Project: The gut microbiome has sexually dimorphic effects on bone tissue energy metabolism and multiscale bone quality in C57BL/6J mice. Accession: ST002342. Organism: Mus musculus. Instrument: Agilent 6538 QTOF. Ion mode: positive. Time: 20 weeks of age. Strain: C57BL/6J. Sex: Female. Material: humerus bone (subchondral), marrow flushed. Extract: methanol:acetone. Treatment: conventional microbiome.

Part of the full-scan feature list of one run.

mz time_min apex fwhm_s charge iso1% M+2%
126.961 13.67 2.4e3 27 - - -
160.176 13.67 9.3e2 12 - - -
108.957 13.70 3.4e3 14 - - -
107.006 13.70 1.8e3 8 - - -
161.977 13.70 1.3e3 18 - - -
110.056 13.70 9.8e2 14 - - -
305.148 13.72 2.1e3 23 - - -
114.088 13.72 1.3e3 10 - - -
248.893 13.72 1.3e3 78 - - -
204.884 13.72 1.2e3 10 - - -
110.067 13.74 1.8e3 46 - - -
137.000 13.74 1.5e3 7 - - -
113.935 13.74 1.3e3 8 - - -
162.123 13.74 1.2e3 15 - - -
243.888 13.77 1.1e3 8 - - -
193.904 13.79 1.9e3 50 - - -
305.154 13.79 1.4e3 20 - - -
114.914 13.81 1.5e3 15 - - -
381.291 13.81 1.2e3 27 - - -
139.104 13.81 1.1e3 8 - - -
122.080 13.81 9.2e2 11 - - -
162.903 13.81 8.8e2 11 - - -
226.901 13.83 1.4e3 23 - - -
215.119 13.83 1.4e3 25 - - -
214.915 13.86 2.7e3 45 - - -
108.961 13.86 2.7e3 11 - - -
120.968 13.86 2.7e3 44 - - -
100.085 13.86 1.4e3 12 - - -
148.110 13.88 1.7e3 68 - - -
289.155 13.88 1.3e3 29 - - -
220.880 13.90 2.0e3 67 - - -
158.959 13.90 1.9e3 46 - - -
166.128 13.90 1.2e3 5 - - -
116.928 13.92 1.4e3 8 - - -
162.916 13.92 1.4e3 20 - - -
160.176 13.92 1.2e3 22 - - -
177.955 13.92 1.0e3 26 - - -
160.982 13.95 2.5e3 27 - - -
226.152 13.95 9.7e2 10 - - -
134.940 13.97 1.0e3 7 - - -
